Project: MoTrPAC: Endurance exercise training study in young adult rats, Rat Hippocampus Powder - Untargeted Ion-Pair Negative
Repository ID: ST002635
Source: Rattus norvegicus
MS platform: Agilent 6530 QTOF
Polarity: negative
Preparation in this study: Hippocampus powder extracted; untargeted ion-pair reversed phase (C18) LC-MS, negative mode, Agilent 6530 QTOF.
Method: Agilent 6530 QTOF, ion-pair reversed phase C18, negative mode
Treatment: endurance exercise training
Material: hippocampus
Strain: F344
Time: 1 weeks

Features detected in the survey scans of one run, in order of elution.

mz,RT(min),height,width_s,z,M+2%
217.003,3.46,2.2e3,32,-,-
392.964,3.46,1.0e3,33,-,-
516.955,3.51,1.5e3,35,-,-
598.959,3.51,1.3e3,25,-,-
159.941,3.51,1.2e3,32,-,-
1079.942,3.54,1.4e3,12,-,-
118.925,3.54,1.2e3,18,-,-
117.929,3.56,9.6e2,18,-,-
639.081,3.57,1.1e3,6,1,-
436.109,3.61,2.1e3,24,-,-
243.977,3.62,1.5e3,24,-,-
246.973,3.64,4.0e3,22,-,-
267.074,3.64,2.5e3,20,-,-
216.962,3.64,2.2e3,15,-,-
478.099,3.64,1.8e3,18,-,-
181.976,3.64,1.6e3,16,-,-
617.101,3.64,1.3e3,22,1,-
98.025,3.66,1.3e3,15,-,-
415.130,3.67,1.9e3,14,-,-
185.971,3.67,1.5e3,17,-,-
103.060,3.69,1.3e3,5,-,-
227.961,3.71,4.3e3,19,-,-
100.934,3.71,3.1e3,20,-,-
184.972,3.72,3.9e3,17,-,-
371.001,3.72,1.4e3,5,-,-
247.973,3.74,1.4e3,21,-,-
293.100,3.74,1.3e3,9,-,-
165.961,3.74,1.2e3,17,-,-
351.014,3.74,1.0e3,18,-,-
678.064,3.76,1.3e3,31,-,-
315.081,3.79,4.1e3,31,-,-
349.019,3.79,2.2e3,15,-,-
346.013,3.79,2.2e3,14,-,-
535.155,3.79,1.4e3,10,1,-
347.017,3.79,9.6e2,14,-,-
133.924,3.82,1.1e3,20,-,-
337.063,3.89,1.4e3,19,-,-
515.046,3.92,2.6e3,10,1,-
718.019,3.92,1.2e3,10,1,-
353.028,3.94,2.0e3,28,-,-
537.028,3.94,1.3e3,12,-,-
500.080,3.96,1.1e3,25,-,-
534.019,3.96,1.1e3,18,-,-
716.017,3.96,9.8e2,11,-,-
707.064,3.97,1.1e3,10,-,-
722.028,3.97,1.1e3,13,-,-
701.051,3.99,9.8e2,13,-,-
706.061,4.01,1.3e3,11,-,-
1079.938,4.01,1.0e3,8,-,-
891.060,4.01,1.0e3,12,-,-
522.063,4.02,1.4e3,14,-,-
449.152,4.04,9.9e2,13,-,-
429.138,4.06,3.4e3,9,1,-
700.046,4.06,1.4e3,14,-,-
966.002,4.06,9.6e2,18,-,-
712.229,4.07,1.2e3,10,-,-
451.120,4.09,1.5e3,8,-,-
683.112,4.11,9.8e2,15,-,-
565.177,4.12,1.6e3,8,-,-
118.926,4.12,1.2e3,5,-,-
158.939,4.14,3.4e3,8,-,-
1079.943,4.14,1.5e3,19,1,-
216.854,4.14,1.4e3,10,-,-
199.852,4.14,1.2e3,11,-,-
117.928,4.16,1.0e3,19,-,-
741.126,4.21,1.3e3,9,-,-
698.214,4.22,3.3e3,7,-,-
604.077,4.22,1.5e3,5,1,-
586.106,4.22,1.5e3,7,-,-
415.122,4.24,2.4e3,9,-,-
601.071,4.26,1.6e3,8,1,-
756.090,4.26,1.3e3,8,-,-
322.984,4.26,1.2e3,15,-,-
125.966,4.27,4.5e3,9,-,-
303.015,4.27,1.7e3,13,-,-
622.001,4.27,1.6e3,11,-,-
126.966,4.27,1.3e3,6,-,-
88.041,4.27,9.8e2,6,-,-
320.988,4.29,1.9e3,11,-,-
144.977,4.29,1.4e3,6,-,-
133.924,4.29,1.2e3,8,-,-
472.998,4.29,1.2e3,8,-,-
317.980,4.31,1.6e3,18,-,-
639.973,4.31,1.4e3,8,-,-
113.927,4.31,1.1e3,7,-,-
636.966,4.31,1.0e3,11,-,-
442.069,4.32,1.4e3,20,-,-
437.056,4.32,1.0e3,11,-,-
318.986,4.34,1.7e3,14,-,-
458.035,4.37,1.4e3,5,-,-
498.173,4.42,2.7e3,11,-,-
465.060,4.44,1.1e3,6,-,-
365.136,4.49,2.5e3,10,1,-
216.854,4.54,1.8e3,10,-,-
234.977,4.59,1.2e3,29,-,-
1037.931,4.61,2.6e3,57,-,-
199.852,4.62,2.0e3,18,-,-
500.003,4.64,1.1e3,6,-,-
504.038,4.64,1.0e3,14,-,-
498.020,4.66,1.1e3,15,-,-
246.075,4.66,9.8e2,12,-,-
442.084,4.67,1.6e3,7,-,-
445.092,4.67,1.2e3,9,-,-
340.033,4.67,9.9e2,7,-,-
451.112,4.67,9.8e2,7,-,-
102.976,4.69,2.9e3,33,-,-
404.064,4.69,1.6e3,11,-,-
509.124,4.69,1.4e3,8,-,-
164.072,4.69,1.3e3,9,-,-
422.036,4.69,1.1e3,14,-,-
580.024,4.69,1.1e3,11,-,-
501.030,4.69,1.1e3,11,-,-
351.134,4.71,2.0e3,9,-,-
427.118,4.71,1.3e3,8,-,-
322.062,4.71,1.0e3,16,-,-
130.945,4.72,2.7e3,35,-,-
337.026,4.72,1.3e3,14,-,-
1038.933,4.76,1.2e3,38,-,-
117.930,4.76,1.1e3,34,-,-
118.925,4.79,2.1e3,16,-,-
652.179,4.79,1.8e3,14,-,-
480.984,4.82,1.0e3,31,-,-
634.152,4.84,1.5e3,16,-,-
569.103,4.86,4.3e3,16,1,-
660.052,4.86,1.7e3,16,-,-
620.136,4.86,1.4e3,9,-,-
374.991,4.86,1.1e3,5,-,-
997.189,4.87,2.0e3,10,1,-
627.016,4.87,1.8e3,12,-,-
383.115,4.87,1.2e3,11,-,-
627.020,4.89,1.3e3,8,-,-
975.207,4.90,3.2e3,11,1,-
603.041,4.90,2.0e3,12,1,-
645.089,4.92,2.4e3,14,-,-
141.017,4.92,1.4e3,26,-,-
549.126,4.95,9.9e2,13,-,-
474.967,4.95,9.7e2,35,-,-
234.976,4.97,1.6e3,23,-,-
619.051,4.97,1.1e3,7,-,-
511.952,4.99,1.2e3,38,-,-
299.006,4.99,1.0e3,7,-,-
447.922,5.04,1.2e3,32,-,-
425.081,5.12,4.7e3,8,1,16
435.967,5.12,9.6e2,10,-,-
762.212,5.15,1.6e3,7,-,-
549.215,5.15,1.3e3,6,-,-
274.106,5.17,2.5e3,6,-,-
365.919,5.17,1.3e3,44,-,-
933.160,5.17,1.1e3,11,-,-
165.041,5.17,1.1e3,7,-,-
374.030,5.17,1.0e3,6,-,-
780.098,5.17,1.0e3,7,-,-
720.164,5.19,1.6e3,7,-,-
593.945,5.19,9.7e2,8,-,-
742.148,5.20,1.7e3,9,-,-
543.021,5.20,1.6e3,10,-,-
291.990,5.20,1.1e3,23,-,-
891.113,5.22,4.0e3,9,1,19
217.003,5.22,2.5e3,10,-,-
529.926,5.22,2.0e3,11,-,-
871.141,5.22,1.4e3,10,-,-
544.980,5.24,3.3e3,11,1,-
467.036,5.24,2.3e3,11,-,-
913.095,5.24,1.3e3,10,1,-
560.994,5.24,9.7e2,16,-,-
134.895,5.25,1.5e3,12,-,-
557.987,5.25,1.2e3,15,-,-
159.940,5.27,1.5e3,18,-,-
549.040,5.27,1.2e3,10,-,-
680.891,5.27,9.8e2,10,-,-
558.993,5.29,1.3e3,18,-,-
562.992,5.34,9.6e2,7,-,-
201.958,5.37,1.1e3,47,-,-
333.060,5.39,3.1e3,8,-,-
429.948,5.39,9.9e2,6,-,-
422.932,5.44,1.0e3,19,-,-
241.013,5.45,2.4e3,8,-,-
135.030,5.47,3.2e3,15,-,-
433.040,5.49,1.4e3,7,-,-
521.957,5.50,1.2e3,7,-,-
517.976,5.52,3.4e3,6,-,-
469.035,5.52,2.8e3,6,-,-
595.936,5.52,1.9e3,5,-,-
449.974,5.52,1.9e3,7,-,-
695.964,5.52,1.7e3,8,-,-
659.017,5.52,1.1e3,5,-,-
384.973,5.52,1.0e3,8,-,-
465.065,5.54,4.7e3,6,1,-
499.967,5.54,3.9e3,7,-,-
417.947,5.54,3.2e3,11,-,-
569.065,5.54,3.1e3,5,-,-
940.001,5.54,2.5e3,3,-,-
843.112,5.54,2.5e3,4,-,-
599.997,5.54,2.0e3,5,1,-
696.970,5.54,1.8e3,7,1,-
875.045,5.54,1.4e3,5,-,-
966.000,5.55,4.3e3,4,-,-
1122.959,5.55,4.3e3,3,-,-
957.970,5.55,3.2e3,8,-,-
1051.946,5.55,3.1e3,4,-,-
